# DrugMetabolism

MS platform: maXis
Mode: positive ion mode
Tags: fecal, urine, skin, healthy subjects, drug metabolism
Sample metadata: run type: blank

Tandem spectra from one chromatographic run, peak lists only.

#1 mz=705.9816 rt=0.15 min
       idx   Peak m/z norm. int.
         1    246.022         43
         2    261.118         47
         3    266.925         58
         4    302.955         39
         5    365.128        132
         6    372.858         39
         7    407.053         39
         8    423.988         43
         9    503.677         50
        10    520.774         47
        11    560.713         47
        12    579.841         50
        13    582.032         60
        14    593.215         47
        15    602.030         95
        16    615.797         67
        17    620.006         56
        18    622.994         47
        19    643.908         41
        20    644.011        999
        21    645.031         73
        22    646.017         60
        23    705.991        134

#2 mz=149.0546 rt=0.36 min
       idx   Peak m/z norm. int.
         1    105.028        119
         2    108.526         85
         3    136.548         69
         4    149.057        999

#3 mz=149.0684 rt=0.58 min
       idx   Peak m/z norm. int.
         1     88.008        304
         2    105.029        999
         3    122.015        623
         4    130.949        333

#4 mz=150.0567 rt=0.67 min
       idx   Peak m/z norm. int.
         1    131.997        747
         2    150.058        999

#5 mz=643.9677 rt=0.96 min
       idx   Peak m/z norm. int.
         1    245.075        295
         2    251.995        409
         3    289.919        272
         4    337.105        227
         5    401.919        238
         6    429.175        182
         7    429.781        238
         8    440.467        329
         9    447.332        306
        10    468.966        272
        11    475.075        238
        12    480.303        272
        13    499.857        375
        14    509.808        193
        15    523.747        443
        16    560.834        284
        17    602.015        999
        18    603.035        295
        19    619.949        216
        20    641.000        500
        21    642.018        227

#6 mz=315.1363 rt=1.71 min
       idx   Peak m/z norm. int.
         1    105.030        115
         2    149.058        999
         3    150.062        115
         4    158.960         31
         5    237.150         29
         6    248.903         29
         7    251.080         24
         8    257.063         29
         9    281.142         23
        10    292.074         24
        11    299.901         42
        12    302.815         20

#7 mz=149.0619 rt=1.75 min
       idx   Peak m/z norm. int.
         1    105.026        999
         2    106.035        288
         3    131.002        273
         4    131.949        242
         5    132.000        772
         6    138.877        303
         7    139.881        318

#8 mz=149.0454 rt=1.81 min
       idx   Peak m/z norm. int.
         1    105.028        999
         2    116.970        302
         3    135.023        381
         4    139.028        316

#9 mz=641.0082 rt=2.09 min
       idx   Peak m/z norm. int.
         1    337.032        403
         2    408.053        315
         3    413.978        315
         4    439.002        386
         5    477.422        333
         6    513.826        350
         7    521.983        333
         8    552.926        315
         9    567.301        438
        10    568.430        438
        11    579.386        491
        12    583.056        333
        13    595.611        421
        14    599.820        368
        15    602.017        999
        16    622.026        350
        17    641.002        333

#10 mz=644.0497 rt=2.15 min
       idx   Peak m/z norm. int.
         1    132.986        214
         2    286.755        190
         3    290.825        214
         4    315.069        182
         5    334.091        262
         6    371.080        159
         7    372.246        127
         8    374.051        135
         9    375.995        143
        10    469.929        159
        11    481.935        159
        12    539.950        206
        13    602.015        539
        14    602.047        404
        15    610.304        174
        16    616.762        206
        17    621.994        174
        18    622.044        230
        19    641.003        999
        20    642.002        325

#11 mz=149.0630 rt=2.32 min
       idx   Peak m/z norm. int.
         1    105.031        999
         2    130.009        279
         3    130.079        244
         4    142.971        325

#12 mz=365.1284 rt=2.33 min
       idx   Peak m/z norm. int.
         1    170.914        271
         2    209.923        210
         3    289.165        370
         4    299.138        999
         5    301.142        321
         6    314.016        357
         7    359.366        247
         8    363.166        234
